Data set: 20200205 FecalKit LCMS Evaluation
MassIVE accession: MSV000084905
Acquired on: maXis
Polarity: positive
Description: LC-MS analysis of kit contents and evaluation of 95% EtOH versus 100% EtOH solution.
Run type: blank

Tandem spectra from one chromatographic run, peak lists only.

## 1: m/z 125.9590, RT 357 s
84.930 100
102.940 7
115.940 5
116.944 12

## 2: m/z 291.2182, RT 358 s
107.059 17
157.001 10
178.051 10
188.097 9
200.909 14
206.996 9
229.851 15
237.993 10
245.896 10
250.999 9
267.013 9
272.010 9
280.984 9
291.218 100

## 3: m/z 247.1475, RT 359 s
84.930 7
109.000 6
124.062 100
140.979 7
164.964 8
170.972 9
185.027 7
185.061 8
185.112 7
195.889 6
212.130 10
221.904 6
228.174 8
235.106 11

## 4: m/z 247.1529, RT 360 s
123.045 6
124.062 100
125.940 10
136.961 6
148.063 16
165.092 6
185.107 9
203.046 6
212.130 11
213.129 9
220.939 6
239.048 6
245.053 6
247.156 14

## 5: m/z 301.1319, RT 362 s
125.961 8
166.877 7
171.104 8
191.054 14
224.917 8
252.924 11
253.145 9
257.176 7
258.882 8
269.083 8
280.969 9
281.048 9
284.987 7
301.128 100

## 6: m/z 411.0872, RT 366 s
123.016 4
139.956 5
143.976 4
187.981 4
196.081 4
247.046 4
290.890 4
296.752 3
331.976 4
349.939 4
360.025 5
366.086 4
379.127 4
411.086 100

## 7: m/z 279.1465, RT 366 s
90.946 5
109.076 7
149.000 100
150.004 7
159.946 7
167.013 5
184.814 5
198.977 6
205.070 14
207.029 9
225.065 5
237.906 5
239.232 6
253.912 5

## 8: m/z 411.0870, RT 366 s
123.057 7
159.948 7
162.954 8
209.054 7
237.167 7
276.000 7
354.388 8
356.050 8
374.933 7
375.278 7
394.003 7
399.681 8
409.178 8
411.085 100

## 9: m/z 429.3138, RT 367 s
98.945 12
158.949 10
237.014 11
241.822 11
251.074 11
302.047 11
310.063 11
311.201 10
317.005 10
371.203 12
383.215 19
401.948 13
408.459 10
429.312 100

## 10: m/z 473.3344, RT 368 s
96.967 9
167.050 9
186.963 9
190.975 10
240.077 10
246.888 10
353.998 10
388.797 11
411.091 9
415.096 10
427.440 13
432.140 12
471.108 11
473.341 100

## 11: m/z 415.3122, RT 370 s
137.036 16
191.062 15
227.188 68
298.227 16
300.239 24
330.909 14
339.901 14
346.255 16
359.692 16
372.947 16
385.232 19
389.002 17
413.187 14
415.308 100

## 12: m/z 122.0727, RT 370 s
80.901 2
82.948 4
97.923 4
99.919 4
109.916 10
113.937 11
122.071 100

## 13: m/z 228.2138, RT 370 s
88.044 14
111.021 9
138.930 8
150.018 7
158.133 7
169.049 10
170.022 6
171.012 8
175.089 8
175.990 7
190.940 6
191.964 7
198.976 6
228.215 100

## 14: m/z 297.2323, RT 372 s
121.077 72
150.982 44
169.120 45
169.140 79
180.885 49
183.116 100
184.124 49
193.008 65
215.116 51
251.219 72
282.273 47
291.944 63
295.172 45
295.682 49

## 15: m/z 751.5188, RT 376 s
130.980 9
161.002 9
182.011 10
394.975 11
408.780 16
435.154 10
487.152 10
569.838 11
578.714 12
679.994 9
682.720 11
716.060 9
717.063 10
751.522 100

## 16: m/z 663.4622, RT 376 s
188.087 10
223.079 8
316.924 10
319.218 8
372.148 7
384.909 8
395.969 8
466.873 7
571.831 8
622.070 10
644.543 6
660.225 8
661.452 6
663.468 100

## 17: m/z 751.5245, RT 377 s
130.138 17
138.042 14
195.859 17
255.152 13
271.136 10
466.182 14
468.458 14
503.773 11
504.146 15
536.167 14
586.994 17
675.014 19
709.986 11
751.516 100

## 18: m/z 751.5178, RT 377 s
323.232 6
355.157 7
367.250 6
474.027 9
508.218 6
603.026 7
625.844 7
629.205 8
633.174 6
668.681 6
687.853 8
690.961 6
714.504 7
751.520 100

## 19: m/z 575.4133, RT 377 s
111.086 10
167.083 11
184.955 10
199.060 11
269.121 10
279.090 12
369.262 10
475.909 10
479.044 12
493.464 10
525.279 10
573.362 12
573.402 15
575.412 100

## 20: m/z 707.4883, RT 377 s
157.063 8
223.117 11
289.003 10
310.970 8
333.980 8
371.151 10
511.009 9
511.181 8
521.286 8
643.994 9
657.536 10
687.942 8
705.490 9
707.494 100

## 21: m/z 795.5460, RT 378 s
98.007 4
121.073 6
292.955 5
310.790 5
366.818 5
385.248 6
465.757 4
514.017 4
559.100 4
590.959 4
617.900 6
656.801 4
737.883 4
795.547 100

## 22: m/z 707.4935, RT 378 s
125.073 4
144.900 4
196.932 3
242.080 3
265.152 4
359.177 4
367.158 4
396.804 3
539.982 5
578.073 4
641.352 4
644.027 10
647.322 4
707.493 100

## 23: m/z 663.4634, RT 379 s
124.965 6
320.904 5
353.152 6
358.933 5
386.959 5
395.143 7
409.464 5
436.001 7
464.858 5
476.522 8
573.446 6
661.324 8
661.458 6
663.471 100

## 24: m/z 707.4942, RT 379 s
137.035 4
145.079 4
197.025 4
202.114 3
251.111 4
261.109 4
272.972 4
325.065 4
370.953 4
477.037 4
513.215 3
532.193 4
616.310 4
707.493 100

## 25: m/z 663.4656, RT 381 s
219.984 3
272.893 2
316.185 3
364.156 2
502.062 2
538.993 2
593.019 3
596.654 4
601.418 3
602.415 3
603.142 3
620.076 3
661.453 5
663.465 100

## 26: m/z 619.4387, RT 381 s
212.899 16
227.910 32
229.906 27
269.923 17
287.938 18
331.942 16
351.950 15
393.966 28
455.988 15
475.989 20
477.986 21
540.002 51
558.011 23
619.439 100

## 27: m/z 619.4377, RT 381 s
186.941 13
227.910 15
228.894 15
229.906 12
248.901 16
290.917 15
331.942 17
393.960 25
413.972 19
475.990 15
477.985 11
540.007 53
558.016 28
619.438 100

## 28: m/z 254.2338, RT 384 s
81.039 15
83.055 15
97.072 6
100.047 12
111.052 8
123.016 10
125.070 5
125.109 10
156.114 9
210.035 5
212.225 8
219.193 23
237.203 24
254.233 100

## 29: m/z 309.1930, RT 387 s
84.929 7
131.053 6
137.031 6
140.045 6
151.960 6
189.998 7
221.036 6
251.112 6
262.993 6
263.808 7
290.362 9
303.068 7
307.253 7
309.192 100

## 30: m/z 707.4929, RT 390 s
153.000 1
194.840 1
231.043 1
237.034 1
386.997 1
402.827 1
494.004 1
575.135 1
624.579 1
629.989 1
644.016 2
644.986 1
690.144 2
707.494 100

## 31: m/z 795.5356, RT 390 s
167.044 50
206.986 45
259.934 49
264.781 45
308.149 49
364.887 54
395.164 45
424.233 49
451.145 50
508.668 54
644.837 45
715.979 100
738.657 47
792.602 50

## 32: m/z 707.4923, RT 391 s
82.917 2
172.976 1
203.012 1
236.912 1
298.317 2
305.011 1
328.848 1
333.020 1
339.926 2
354.920 1
466.192 1
644.008 1
704.393 1
707.493 100

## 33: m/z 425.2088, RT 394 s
123.016 10
125.032 7
194.843 6
205.072 9
206.917 7
264.086 7
270.127 8
325.177 6
332.940 7
346.192 9
369.189 9
380.984 8
385.331 7
425.206 100

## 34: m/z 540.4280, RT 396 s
95.022 13
97.032 13
174.858 12
198.074 13
212.000 12
284.252 17
286.076 15
295.203 22
340.308 52
399.364 14
497.270 14
501.375 13
523.583 15
540.426 100

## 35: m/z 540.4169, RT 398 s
133.061 40
287.055 37
306.887 40
326.225 39
340.308 100
341.194 43
356.871 62
369.169 35
452.998 42
464.985 34
481.810 47
497.273 59
520.000 36
537.318 45

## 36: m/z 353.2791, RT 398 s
84.928 67
97.018 75
120.978 100
136.995 77
137.109 69
141.000 69
154.038 77
164.082 71
196.868 67
210.044 69
238.092 69
311.934 71
331.296 81
351.204 77

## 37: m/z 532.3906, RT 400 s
99.959 4
168.124 5
169.069 4
200.935 4
216.869 4
236.084 4
239.027 4
274.904 5
378.976 4
466.954 4
470.016 5
484.076 5
499.439 6
532.385 100

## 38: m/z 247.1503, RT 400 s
83.029 5
124.061 100
135.978 6
148.065 16
149.068 8
186.113 6
189.092 5
194.120 6
202.987 5
203.147 8
206.121 15
211.046 6
212.127 18
243.950 5

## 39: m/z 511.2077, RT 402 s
83.058 11
99.052 8
123.092 9
135.095 8
138.985 9
253.130 9
327.203 11
353.190 9
386.806 8
420.934 11
448.251 10
449.004 9
509.400 9
511.209 100

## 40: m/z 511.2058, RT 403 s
99.958 19
115.046 10
117.043 13
166.025 10
307.184 12
311.132 12
322.969 11
383.842 10
385.122 10
450.250 10
457.205 11
466.814 12
509.234 15
511.213 100

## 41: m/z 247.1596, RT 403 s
83.054 4
124.061 100
126.058 5
136.979 5
146.937 5
149.067 4
166.936 7
174.965 8
185.109 4
189.095 7
203.115 5
204.869 6
206.859 7
212.127 19

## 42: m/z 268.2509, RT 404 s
81.036 14
97.072 13
111.052 9
111.089 13
128.083 10
151.123 17
153.106 9
163.127 32
194.115 12
194.847 10
221.135 12
233.210 12
251.219 18
268.251 100

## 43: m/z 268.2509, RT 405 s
109.070 11
125.104 8
179.082 8
197.077 9
198.168 9
203.123 17
211.967 11
215.075 9
229.202 14
230.951 8
234.905 10
244.937 10
251.083 10
268.249 100

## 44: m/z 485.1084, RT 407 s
90.948 6
123.090 7
133.990 7
182.077 8
190.054 8
198.937 6
211.137 7
247.068 7
307.145 6
419.165 7
429.210 7
445.082 7
482.263 6
485.111 100

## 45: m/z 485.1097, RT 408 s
137.033 1
177.111 1
200.927 1
275.832 1
279.179 1
293.151 1
311.018 1
343.150 1
374.290 1
421.363 1
427.271 2
470.316 1
483.188 1
485.109 100

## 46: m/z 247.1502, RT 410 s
124.061 100
127.066 4
148.064 9
165.089 7
189.092 7
194.118 6
203.124 16
206.124 11
221.128 5
247.151 29

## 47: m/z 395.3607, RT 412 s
95.056 7
107.057 7
109.079 5
131.059 8
133.076 10
145.078 22
147.094 8
157.077 7
159.095 14
173.112 12
255.200 10
279.169 6
357.193 5
395.359 100

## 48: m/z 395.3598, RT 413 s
80.915 5
81.037 16
83.055 8
111.090 5
133.076 8
145.077 12
147.094 9
157.081 7
159.095 17
161.108 6
227.165 5
241.181 6
255.193 10
395.360 100

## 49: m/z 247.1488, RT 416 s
124.062 100
125.064 10
148.068 18
153.046 7
161.076 5
171.095 9
185.109 6
189.097 13
211.061 8
211.121 7
212.123 13
222.131 6
229.932 8
247.149 16

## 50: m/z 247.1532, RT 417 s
83.028 13
100.947 4
124.061 100
124.157 5
125.066 5
161.072 6
189.094 6
195.115 6
206.121 8
221.128 5
247.153 16

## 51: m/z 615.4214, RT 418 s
185.926 8
227.910 18
246.910 8
250.892 8
277.058 9
350.979 9
352.928 11
369.154 9
377.003 14
439.884 10
497.691 9
523.865 8
550.969 9
615.421 100

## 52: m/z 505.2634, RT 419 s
124.089 24
136.029 81
138.027 21
138.106 13
252.117 12
279.094 14
290.134 14
351.182 15
366.005 11
410.851 16
429.257 12
430.467 11
484.322 10
505.268 100

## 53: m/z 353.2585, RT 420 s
80.918 14
113.049 16
129.045 15
131.065 16
180.054 14
236.881 11
293.124 11
295.269 23
313.278 33
314.280 28
330.863 14
331.289 100
334.964 12
353.262 92

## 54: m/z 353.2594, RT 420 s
76.975 15
99.033 10
128.079 11
158.933 9
266.073 11
293.169 10
311.172 12
313.084 9
313.283 27
331.290 43
332.299 21
339.677 9
351.169 10
353.260 100

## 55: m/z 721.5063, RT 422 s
143.022 18
151.117 11
156.044 15
174.968 14
296.113 16
423.229 12
529.102 13
538.992 13
552.514 11
613.121 14
646.503 12
652.744 11
708.057 11
721.515 100

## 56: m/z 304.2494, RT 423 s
90.946 6
107.939 4
123.052 5
123.089 6
130.863 4
134.012 4
145.041 5
147.100 6
171.092 5
231.929 4
245.083 7
259.947 4
302.283 5
304.248 100

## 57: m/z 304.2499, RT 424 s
89.028 4
124.062 7
140.962 5
174.075 6
180.924 5
194.954 5
207.151 4
215.007 5
231.055 9
231.836 5
245.104 6
297.937 6
302.291 5
304.249 100

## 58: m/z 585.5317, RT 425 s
80.918 8
205.024 7
207.085 8
211.088 8
227.106 8
304.249 100
305.253 26
336.051 8
377.235 8
442.184 10
531.157 10
545.142 8
552.053 8
583.387 12

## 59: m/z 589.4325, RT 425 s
215.100 8
279.224 8
304.247 10
329.044 7
354.268 7
377.296 6
395.348 7
411.358 33
455.980 6
459.083 6
497.224 7
587.342 6
587.437 6
589.432 100

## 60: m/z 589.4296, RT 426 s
141.965 11
205.023 13
211.075 9
224.953 10
239.073 9
266.996 11
277.095 11
296.847 13
337.161 11
388.997 10
411.356 15
423.782 10
530.973 10
589.431 100

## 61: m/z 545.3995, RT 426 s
235.082 7
269.140 12
293.116 9
294.972 7
297.119 8
333.085 7
377.718 7
405.913 7
430.111 7
480.929 7
486.189 9
504.956 8
542.567 7
545.397 100

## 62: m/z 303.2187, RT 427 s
97.038 19
102.068 9
121.042 9
123.865 7
143.034 9
153.111 7
161.114 8
190.985 8
244.102 8
245.051 12
267.151 6
301.165 10
303.219 100

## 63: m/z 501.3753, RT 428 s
133.078 13
142.879 11
159.087 11
167.014 8
211.008 11
215.089 10
236.836 9
239.077 9
313.133 11
339.138 8
395.817 8
419.751 10
427.524 8
501.377 100

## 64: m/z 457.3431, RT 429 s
117.013 10
123.056 22
133.084 12
140.883 11
168.054 13
207.193 11
247.020 8
252.872 9
353.159 9
363.064 10
371.022 9
396.239 10
419.310 10
457.343 100

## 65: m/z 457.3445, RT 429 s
84.997 9
99.960 11
137.034 8
157.051 9
235.039 13
238.939 11
244.865 9
278.901 9
404.396 8
429.272 9
439.273 10
454.052 8
455.285 8
457.346 100

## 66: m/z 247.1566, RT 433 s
124.062 100
125.064 6
148.062 6
203.126 4
206.122 6
212.125 12
221.131 4

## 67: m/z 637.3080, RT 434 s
80.918 18
128.928 22
235.113 13
238.103 11
267.825 11
337.021 17
385.115 11
393.075 22
471.054 11
525.188 14
581.239 36
583.231 11
635.325 16
637.305 100

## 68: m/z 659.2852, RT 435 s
141.107 7
179.120 8
183.083 7
251.069 8
295.098 8
309.152 7
313.118 7
317.196 8
329.143 9
347.184 7
403.321 7
445.949 7
545.991 9
659.290 100

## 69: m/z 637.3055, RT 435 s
147.095 2
174.995 3
227.032 2
239.031 2
337.013 23
338.021 3
393.079 14
469.117 5
525.178 14
526.176 6
581.243 40
582.249 17
583.243 3
637.306 100

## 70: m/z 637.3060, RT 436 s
147.094 6
239.033 3
337.013 21
338.017 2
393.079 13
394.080 2
469.109 5
525.177 14
526.179 5
581.243 48
582.246 13
583.243 2
637.305 100

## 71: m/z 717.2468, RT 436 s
135.093 20
140.879 20
197.115 15
211.085 18
265.090 15
296.138 15
345.230 15
393.024 15
602.778 15
638.310 20
659.286 100
660.292 30
715.292 18
717.255 83

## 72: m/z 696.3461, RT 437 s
239.030 4
337.013 7
581.240 13
582.245 10
637.304 23
659.290 100
660.299 13
677.307 5

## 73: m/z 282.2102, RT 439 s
95.058 5
126.945 5
130.105 8
134.074 9
195.042 3
210.109 6
223.076 4
239.149 4
240.255 5
243.121 6
282.209 100

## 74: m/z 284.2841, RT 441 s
80.916 8
83.056 5
95.054 5
109.071 6
111.018 6
127.998 6
141.104 6
145.026 7
151.020 6
157.064 7
236.858 7
258.226 5
265.100 5
284.281 100

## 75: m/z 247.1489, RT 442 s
124.062 100
125.064 8
185.109 5
203.121 9
206.122 6
212.127 11
247.152 13

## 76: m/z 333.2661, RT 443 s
80.918 8
82.915 10
123.054 8
214.127 6
226.071 5
258.853 7
275.065 7
277.119 7
295.191 7
309.891 6
314.107 9
315.800 7
331.306 5
333.267 100

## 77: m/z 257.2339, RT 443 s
80.917 8
81.038 19
83.017 9
83.053 15
87.014 12
89.032 15
95.056 9
101.030 9
102.016 9
103.048 23
138.882 8
169.954 9
197.098 9
257.232 100

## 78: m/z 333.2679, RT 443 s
80.918 7
90.948 3
95.058 7
164.852 6
228.827 5
229.042 8
245.097 9
274.960 8
276.001 9
277.145 10
317.201 7
331.202 7
331.266 7
333.266 100

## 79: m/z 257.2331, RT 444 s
80.915 7
82.913 9
83.017 4
83.056 5
85.071 7
89.030 13
91.037 5
95.056 14
103.049 14
173.127 5
219.184 4
224.142 5
234.172 4
257.234 100

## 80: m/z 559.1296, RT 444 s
133.956 4
169.028 3
202.045 3
209.057 4
251.155 3
255.104 3
263.123 5
301.200 8
302.199 6
313.269 3
326.822 3
373.095 5
391.318 3
559.128 100

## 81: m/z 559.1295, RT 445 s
207.015 3
208.017 1
251.107 2
281.042 1
282.044 1
301.198 11
302.225 1
309.197 1
335.206 1
417.121 2
429.333 1
475.116 2
557.293 2
559.129 100

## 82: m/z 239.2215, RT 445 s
81.038 37
83.053 27
85.071 100
95.056 85
99.088 14
109.075 21
111.090 8
130.071 8
164.090 11
167.048 9
181.111 8
181.186 9
186.105 8
239.221 16

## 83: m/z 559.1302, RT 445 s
225.057 1
226.029 1
227.024 1
255.102 1
268.988 1
301.199 6
302.199 2
302.274 1
371.094 1
372.085 1
373.094 2
374.084 1
557.302 2
559.130 100

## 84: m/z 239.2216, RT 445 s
81.040 46
83.055 35
85.035 23
85.070 55
95.057 100
96.064 9
98.075 15
99.089 15
109.074 31
123.054 11
123.094 9
137.109 22
174.976 8
181.022 8

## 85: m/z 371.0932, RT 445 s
149.021 13
209.064 13
250.954 11
266.987 35
267.986 13
278.957 9
281.037 13
284.996 39
285.996 9
355.062 100
356.061 28
357.064 9
369.154 7
369.184 9

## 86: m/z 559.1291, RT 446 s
190.983 1
220.207 1
226.022 1
266.981 1
271.107 1
293.191 1
299.254 1
301.199 8
302.202 3
357.051 1
373.089 3
374.094 1
557.290 2
559.130 100

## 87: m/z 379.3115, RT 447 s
80.916 10
106.935 11
123.053 23
192.061 10
237.207 11
267.111 11
282.298 11
295.183 20
309.099 14
313.087 11
313.198 24
317.197 13
323.171 13
379.309 100

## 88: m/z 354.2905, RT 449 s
76.973 29
78.990 14
80.915 26
94.986 9
95.058 13
113.052 16
127.070 14
219.125 9
222.030 11
275.263 9
295.264 14
313.278 33
331.296 100
332.299 16

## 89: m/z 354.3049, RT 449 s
74.995 12
82.913 17
83.056 15
99.032 19
101.015 15
248.826 14
308.300 12
313.275 25
314.283 13
331.290 100
332.297 46
349.308 11
349.862 11
354.306 29

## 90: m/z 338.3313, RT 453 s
83.054 8
97.075 7
109.071 6
111.060 6
111.091 15
151.130 6
153.106 6
170.123 8
175.092 10
221.038 6
249.167 7
254.232 6
321.305 12
338.332 100

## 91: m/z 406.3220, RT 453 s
106.938 9
111.016 9
138.016 10
148.897 14
178.054 10
182.880 10
221.165 9
254.135 9
298.845 11
319.260 9
346.169 11
353.159 12
360.313 25
406.317 100
